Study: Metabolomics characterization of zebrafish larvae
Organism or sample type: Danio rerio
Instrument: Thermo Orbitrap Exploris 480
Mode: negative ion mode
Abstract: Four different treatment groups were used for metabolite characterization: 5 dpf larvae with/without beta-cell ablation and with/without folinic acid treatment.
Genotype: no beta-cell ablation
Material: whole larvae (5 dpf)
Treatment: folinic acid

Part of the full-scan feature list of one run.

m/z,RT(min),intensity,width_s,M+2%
308.154,2.43,6.9e5,7,-
127.001,2.43,6.4e5,5,-
294.138,2.43,5.8e5,5,-
228.034,2.44,8.9e6,5,4
227.093,2.45,6.4e5,5,-
118.049,2.46,9.7e5,2,-
266.107,2.49,9.0e5,5,-
93.009,2.50,1.5e6,6,-
183.066,2.50,9.4e5,5,-
151.033,2.51,8.9e7,5,5
117.046,2.51,2.8e7,5,-
118.049,2.51,2.2e6,5,-
197.039,2.51,2.0e6,6,6
194.039,2.51,1.5e6,5,4
187.010,2.51,9.9e5,5,39
85.004,2.51,8.1e5,10,-
290.107,2.51,7.6e5,5,-
806.497,2.52,3.5e6,6,17
832.513,2.52,1.1e6,6,-
300.996,2.53,5.8e6,4,10
257.006,2.53,8.1e5,5,13
171.103,2.54,1.1e6,6,-
208.065,2.55,5.8e6,5,5
881.518,2.55,5.0e6,7,-
855.502,2.55,2.5e6,7,-
361.187,2.55,1.4e6,4,-
264.091,2.55,1.3e6,8,-
93.009,2.57,1.9e6,6,-
115.040,2.58,1.3e6,5,-
285.080,2.59,2.5e6,5,5
206.049,2.59,6.5e5,5,-
239.060,2.60,1.0e6,7,-
857.516,2.60,8.6e5,10,-
547.295,2.61,8.2e5,5,-
179.035,2.62,8.3e5,5,-
85.004,2.63,7.7e5,5,-
257.176,2.65,5.9e5,5,-
883.533,2.66,7.1e6,8,-
347.171,2.66,1.3e6,6,-
178.815,2.66,6.2e5,4,-
213.063,2.67,7.2e6,4,-
216.063,2.67,4.6e6,5,-
230.078,2.67,3.4e6,3,-
222.765,2.67,2.6e6,5,-
224.763,2.67,2.1e6,5,-
189.004,2.67,1.8e6,7,-
311.698,2.67,1.2e6,8,-
313.696,2.67,1.1e6,9,-
220.767,2.67,1.1e6,5,-
270.928,2.67,8.6e5,5,-
116.929,2.67,7.2e5,36,-
80.917,2.68,4.0e6,4,-
78.919,2.68,3.6e6,5,-
268.930,2.68,7.2e5,5,-
169.850,2.69,2.3e6,10,-
196.000,2.69,1.7e6,4,-
167.852,2.69,1.6e6,10,-
159.103,2.69,7.9e5,5,-
171.848,2.69,7.1e5,10,-
242.176,2.70,3.5e6,5,-
271.065,2.70,3.0e6,3,4
121.029,2.70,1.0e6,2,-
178.844,2.70,8.4e5,7,-
180.842,2.70,8.2e5,7,-
246.992,2.70,8.1e5,5,-
243.160,2.70,8.1e5,4,-
329.190,2.71,2.2e6,10,-
121.030,2.74,7.2e6,4,-
181.000,2.74,1.2e6,23,-
195.539,2.74,1.2e6,4,-
194.049,2.76,6.0e5,5,-
78.919,2.77,1.2e6,4,-
258.782,2.77,9.4e5,11,-
267.748,2.77,7.0e5,7,-
261.007,2.77,7.0e5,5,-
229.145,2.77,6.5e5,5,-
231.124,2.77,6.1e5,4,-
326.270,2.77,6.0e5,18,-
244.029,2.78,1.3e6,4,-
85.004,2.78,8.4e5,15,-
228.160,2.78,6.1e5,3,-
283.264,2.79,8.6e6,18,-
834.529,2.79,4.9e6,15,18
258.044,2.79,4.4e6,3,4
333.156,2.79,1.1e6,3,-
101.024,2.79,8.3e5,4,-
285.055,2.80,1.8e7,4,4
243.045,2.80,2.7e6,4,3
229.058,2.82,1.6e6,4,-
232.058,2.82,1.5e6,4,-
186.052,2.82,8.7e5,4,-
397.187,2.83,2.8e6,4,4
258.102,2.83,2.8e6,5,-
238.092,2.83,9.1e5,7,-
188.531,2.83,8.7e5,4,-
315.175,2.83,8.3e5,6,-
460.155,2.84,2.5e6,4,-
131.071,2.84,1.4e6,5,-
288.055,2.84,6.8e5,4,-
214.145,2.84,6.1e5,4,-
305.161,2.85,3.2e6,3,-
251.094,2.86,3.5e6,4,-
530.789,2.86,1.4e6,3,-
278.061,2.86,1.3e6,3,-
530.288,2.86,1.2e6,4,-
359.092,2.86,8.8e5,4,-
503.196,2.86,8.5e5,4,-
141.019,2.86,7.5e5,3,-
123.902,2.86,6.5e5,12,-
529.786,2.86,6.1e5,3,-
185.009,2.87,5.0e6,52,1
885.549,2.87,1.8e6,18,15
552.273,2.87,1.4e6,3,-
358.017,2.88,6.3e6,4,8
244.086,2.88,1.8e6,4,-
178.066,2.88,1.3e6,4,-
626.346,2.88,1.1e6,3,10
188.083,2.88,9.1e5,3,-
609.331,2.89,5.0e6,3,9
617.273,2.89,2.9e6,3,-
331.072,2.89,2.4e6,3,4
524.278,2.89,2.3e6,4,5
612.330,2.89,2.0e6,4,10
343.072,2.89,1.3e6,4,-
237.079,2.89,1.3e6,4,-
496.268,2.89,1.0e6,3,41
524.300,2.89,1.0e6,4,-
619.288,2.89,9.9e5,3,9
266.103,2.89,8.4e5,3,-
583.315,2.89,8.2e5,3,-
301.159,2.89,6.9e5,3,-
561.331,2.89,5.9e5,4,-
537.331,2.89,5.9e5,4,-
218.068,2.91,1.2e6,5,-
369.130,2.93,1.9e6,7,4
372.130,2.93,7.0e5,7,-
178.051,2.94,1.6e7,14,1
116.929,2.97,6.9e5,4,-
293.078,3.02,1.0e6,25,3
116.929,3.15,8.0e5,12,-
90.019,3.15,7.6e5,24,-
85.004,3.29,9.0e5,22,-
94.981,3.31,6.0e5,18,-
116.929,3.35,7.8e5,5,-
136.040,3.35,7.8e5,16,-
93.009,3.39,1.4e6,41,-
116.929,3.43,7.2e5,22,-
217.035,3.45,1.4e6,38,-
117.056,3.45,7.0e5,17,-
99.009,3.54,6.3e5,8,-
134.895,3.55,3.4e6,40,-
85.004,3.57,7.9e5,6,-
602.302,3.59,1.1e6,10,28
254.991,3.59,7.3e5,35,-
238.996,3.61,3.2e6,31,-
253.012,3.61,2.7e6,34,-
271.023,3.61,1.4e6,22,-
240.994,3.61,1.1e6,33,-
362.101,3.61,1.0e6,15,37
255.009,3.61,8.6e5,33,-
85.004,3.61,7.8e5,5,-
556.318,3.74,1.8e6,12,-
436.283,3.74,7.4e5,11,6
558.334,3.75,2.0e6,7,32
93.009,3.75,1.3e6,7,-
537.331,3.75,6.5e5,14,-
85.004,3.76,9.1e5,8,-
117.028,3.77,1.2e6,7,-
136.892,3.77,1.1e6,36,-
530.302,3.82,7.3e6,10,32
93.009,3.83,1.0e6,3,-
85.004,3.85,7.9e5,4,-
252.088,3.91,1.1e7,8,1
220.084,3.91,9.5e6,26,1
222.077,3.91,9.2e6,16,1
340.104,3.91,6.8e6,20,3
480.309,3.91,6.2e6,6,4
181.051,3.91,2.6e6,35,5
292.069,3.91,2.0e6,11,-
203.020,3.91,1.9e6,10,-
218.068,3.91,1.8e6,28,-
256.061,3.91,1.4e6,24,32
293.079,3.91,1.4e6,7,-
288.064,3.91,1.1e6,10,30
376.080,3.91,9.4e5,10,-
175.025,3.91,9.1e5,20,-
886.515,3.91,8.5e5,12,41
478.294,3.91,7.6e5,7,-
452.278,3.97,2.1e6,8,5
117.028,3.97,1.5e6,14,-
85.004,3.99,8.0e5,4,-
241.119,4.00,1.4e6,30,-
85.004,4.09,1.0e6,11,-
85.004,4.24,9.6e5,7,-
93.009,4.29,1.7e6,27,-
85.004,4.29,9.9e5,3,-
85.004,4.34,1.0e6,3,-
834.507,4.39,1.1e6,22,16
330.061,4.39,6.9e5,16,-
234.063,4.40,2.1e7,15,1
